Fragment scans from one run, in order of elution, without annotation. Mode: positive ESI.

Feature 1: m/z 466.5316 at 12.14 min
ProductMz	Intensity
184.0734	5.67
187.1481	4.42
214.2548	4.53
221.8825	7.82
242.2806	5.22
314.9336	5.10
329.1798	5.22
334.8805	4.53
391.2501	5.78
397.2685	4.76
405.9350	5.90
423.3561	6.81
463.3016	5.22
466.5333	100.00

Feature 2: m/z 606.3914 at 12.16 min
ProductMz	Intensity
185.0792	12.35
283.8316	10.09
304.1147	9.74
322.9626	9.05
453.7175	11.13
497.9035	8.70
519.8243	12.00
535.7902	8.70
541.4205	9.74
575.9826	10.61
603.4681	9.22
604.4003	11.13
604.4590	12.87
606.3965	100.00

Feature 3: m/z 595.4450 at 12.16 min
ProductMz	Intensity
109.1070	5.88
173.0748	6.10
226.1869	6.66
276.1559	6.66
307.1948	5.66
309.2199	100.00
310.2227	31.08
311.2248	10.43
314.2771	5.99
327.2307	20.75
499.8060	5.99
532.8505	5.66
552.8817	6.44
595.4385	14.32

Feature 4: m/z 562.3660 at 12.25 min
ProductMz	Intensity
242.8493	7.48
277.9377	8.00
296.8526	7.31
379.2152	8.50
411.9071	8.16
447.8522	8.00
456.3451	10.88
493.3263	8.00
538.1925	8.84
538.7098	9.86
540.0224	8.67
559.4104	12.59
560.8558	8.33
562.3685	100.00

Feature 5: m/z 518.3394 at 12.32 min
ProductMz	Intensity
124.9994	9.70
133.0853	9.39
292.8884	8.92
322.7443	8.14
377.1253	8.92
430.9117	8.14
456.1666	7.67
465.2611	10.80
475.2954	8.92
515.3474	13.93
515.8431	10.96
516.3657	9.86
516.4082	8.14
518.3403	100.00

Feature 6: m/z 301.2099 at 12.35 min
ProductMz	Intensity
94.0686	12.14
109.1028	12.14
112.1168	9.44
135.0764	8.09
145.0978	10.41
154.0837	10.60
186.1339	11.94
211.1099	11.18
240.2358	11.37
260.2582	8.09
276.2680	10.21
299.1436	8.86
299.2337	8.67
301.2099	100.00

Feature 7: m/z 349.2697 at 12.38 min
ProductMz	Intensity
165.0098	7.98
289.2560	9.83
290.2458	8.91
301.1993	9.46
309.2209	46.39
309.3533	7.60
310.2259	9.65
328.0904	8.35
331.1396	12.81
333.2653	8.16
335.1426	7.98
343.9955	7.98
347.3590	7.60
349.2722	100.00

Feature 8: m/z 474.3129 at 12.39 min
ProductMz	Intensity
134.9996	9.35
172.9491	8.63
184.8896	8.45
203.0000	9.35
242.8624	11.69
257.1181	8.63
301.8836	8.81
324.2908	10.25
349.2236	9.35
396.3050	10.61
407.2551	9.17
454.3237	9.17
471.3691	9.17
474.3127	100.00

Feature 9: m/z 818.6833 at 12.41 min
ProductMz	Intensity
124.9996	11.04
134.9993	15.36
161.0887	11.68
184.0728	100.00
185.0757	23.52
239.9613	11.04
435.2896	8.48
491.8113	10.88
652.5900	9.92
676.6298	9.60
814.6857	24.16
815.6939	42.55
816.6314	8.80
816.6999	20.64

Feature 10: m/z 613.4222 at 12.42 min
ProductMz	Intensity
135.0023	9.73
177.0323	9.73
264.2707	10.12
265.9525	10.50
327.8304	8.56
477.8325	7.98
485.8616	12.06
545.0054	9.34
557.4061	7.98
558.1581	12.26
574.3258	7.78
583.7938	12.45
610.4229	10.50
613.4273	100.00

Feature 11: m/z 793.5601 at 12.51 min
ProductMz	Intensity
184.0763	19.24
245.9825	7.90
247.2545	13.23
270.9791	8.07
287.1132	8.25
327.2181	8.42
369.2778	10.31
457.1913	9.11
494.5557	9.11
648.6942	9.62
658.1279	8.76
725.4916	8.07
791.5577	10.31
793.5629	100.00

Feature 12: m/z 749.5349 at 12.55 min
ProductMz	Intensity
134.9977	13.93
158.9587	12.15
164.0091	12.92
184.0727	23.29
200.9496	13.16
243.9453	13.16
270.9808	16.20
337.2370	16.46
427.3124	13.16
507.8687	14.43
604.5513	12.40
684.9012	12.40
745.7003	12.66
749.5360	100.00

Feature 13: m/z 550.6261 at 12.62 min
ProductMz	Intensity
136.9285	4.62
194.9350	5.28
226.9566	4.43
278.2761	4.34
296.3464	4.81
298.3445	4.34
299.3555	4.71
333.1774	5.75
368.3341	5.18
379.9712	5.47
411.3838	7.82
536.4900	4.62
548.4677	6.12
550.6260	100.00

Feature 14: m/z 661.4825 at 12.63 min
ProductMz	Intensity
135.0035	8.80
174.0842	11.24
270.9513	10.11
301.2095	8.80
329.1253	10.11
345.2072	9.74
381.2932	12.73
442.9211	8.80
535.3658	8.99
586.7982	8.99
621.4025	9.92
659.4343	9.36
659.5615	10.30
661.4877	100.00

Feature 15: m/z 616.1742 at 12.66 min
ProductMz	Intensity
135.0008	77.50
200.9527	67.63
215.0871	63.40
226.9476	63.40
261.9658	77.50
269.2245	66.22
270.9743	73.27
341.2069	100.00
374.3015	66.22
379.9209	67.63
410.6761	64.81
498.8850	84.55
563.2999	70.45
614.1733	94.36

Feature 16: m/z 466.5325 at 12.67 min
ProductMz	Intensity
97.1001	7.17
107.9646	7.17
135.0002	7.89
158.9664	5.92
184.0707	9.14
243.1288	5.09
243.2933	5.92
341.3102	6.75
380.2588	7.27
435.8174	6.54
448.8008	5.50
464.3363	9.76
464.5105	5.71
466.5338	100.00

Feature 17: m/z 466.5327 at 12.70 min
ProductMz	Intensity
226.9507	4.40
242.2791	14.44
243.2870	4.75
249.8904	4.67
250.9959	4.31
260.9426	4.40
280.8752	4.23
299.1959	6.16
330.8681	4.23
398.8965	4.40
426.3141	4.05
464.2444	3.96
464.3385	7.57
466.5333	100.00

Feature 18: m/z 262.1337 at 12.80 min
ProductMz	Intensity
135.0070	21.75
203.1417	66.02
222.1551	19.07
222.1827	28.62
245.1311	13.74
262.1333	100.00

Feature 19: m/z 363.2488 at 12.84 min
ProductMz	Intensity
138.9973	13.45
158.9648	6.73
175.1255	8.67
175.9509	7.03
184.8922	11.36
226.9486	13.45
253.1538	9.27
269.1297	9.27
296.9074	8.82
305.2434	6.88
327.1964	10.02
345.3588	6.73
361.2034	7.32
363.2494	100.00

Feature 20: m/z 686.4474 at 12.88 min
ProductMz	Intensity
134.9979	5.01
201.1104	5.01
226.9608	4.85
233.1448	4.46
265.9561	4.06
339.2909	4.69
373.8937	4.14
381.8515	4.14
384.2275	4.77
446.9054	4.14
471.2864	5.65
494.5541	4.53
683.9805	4.46
686.4468	100.00

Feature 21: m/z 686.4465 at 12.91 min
ProductMz	Intensity
122.0665	5.31
125.0997	5.22
151.1409	5.40
184.0697	9.22
244.9757	4.70
280.3155	5.74
288.8564	5.31
339.9146	4.79
547.2714	5.40
616.9175	4.79
662.1519	4.87
677.6094	8.53
684.4630	4.96
686.4501	100.00

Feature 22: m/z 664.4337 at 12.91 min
ProductMz	Intensity
264.2696	3.87
268.9310	3.94
301.8909	4.60
310.9485	3.94
311.2925	5.91
377.2224	4.82
400.9027	4.82
485.3147	4.31
541.8192	4.16
661.4479	5.11
661.9453	4.09
662.4635	4.38
662.5980	4.31
664.4368	100.00

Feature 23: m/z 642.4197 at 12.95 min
ProductMz	Intensity
158.9683	84.03
200.9491	82.58
202.9997	81.12
221.1445	73.93
265.9559	97.10
305.8596	95.64
341.1854	78.28
370.2434	79.73
397.1740	76.83
438.9107	100.00
481.2467	85.48
511.9153	82.58
635.3995	72.47
638.4232	78.28

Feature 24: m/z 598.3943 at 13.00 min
ProductMz	Intensity
200.9606	3.31
226.9520	4.44
243.9425	3.48
252.8693	3.15
269.2116	2.92
317.3789	2.92
326.9054	5.06
347.2703	2.87
403.0812	2.81
461.8763	3.65
493.5566	3.09
596.4147	2.98
596.4515	2.87
598.3972	100.00

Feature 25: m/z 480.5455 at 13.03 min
ProductMz	Intensity
176.8763	6.09
216.9212	6.09
226.9554	9.67
242.2792	6.49
279.1004	9.14
284.3381	8.21
365.8979	7.55
399.2743	6.23
409.3304	7.15
438.8014	7.29
446.8087	6.36
465.1712	6.49
477.3519	7.02
480.5472	100.00

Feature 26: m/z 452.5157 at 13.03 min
ProductMz	Intensity
135.0048	6.35
184.0707	7.70
184.8924	9.33
185.8897	8.11
226.2528	8.92
238.9174	6.35
242.2812	8.78
315.0043	7.97
316.8686	7.43
342.3330	7.43
411.2977	6.89
413.2657	6.76
437.3477	11.62
452.5182	100.00

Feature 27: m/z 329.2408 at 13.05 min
ProductMz	Intensity
217.1880	6.03
273.9837	6.03
285.2784	9.69
286.2796	10.42
287.1943	6.40
288.9779	10.42
310.3098	7.13
317.1519	7.13
326.7181	5.30
327.1931	7.68
327.2283	16.46
327.3364	7.86
329.2431	100.00

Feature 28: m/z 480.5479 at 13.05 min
ProductMz	Intensity
115.9657	8.65
149.1241	7.50
169.0170	6.98
173.0765	6.72
256.2958	7.88
284.2910	8.78
329.2411	7.23
344.2393	11.37
405.8026	6.33
418.3180	6.07
464.5103	6.98
477.3351	16.28
478.3371	56.74
480.5499	100.00

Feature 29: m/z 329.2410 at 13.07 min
ProductMz	Intensity
95.0867	9.38
217.1852	9.78
241.8798	12.38
267.2657	7.39
268.2622	12.98
271.2400	10.18
285.2752	7.18
286.2812	24.76
287.2822	9.78
304.2849	10.18
325.6795	5.79
326.9629	6.99
327.2178	29.93
329.2427	100.00

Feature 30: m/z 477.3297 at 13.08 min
ProductMz	Intensity
121.1008	8.56
134.9956	15.60
150.1247	8.39
173.0813	10.24
203.1108	10.06
270.9771	13.76
302.1674	10.24
351.2724	11.07
387.3901	9.73
417.3418	10.24
460.4318	8.56
475.3234	72.31
475.3889	10.06
477.3316	100.00

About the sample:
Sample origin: Streptococcus vestibularis
Instrument: maXis
Material: biofilm extract
Study: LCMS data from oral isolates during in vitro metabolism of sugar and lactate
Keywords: oral bacteria
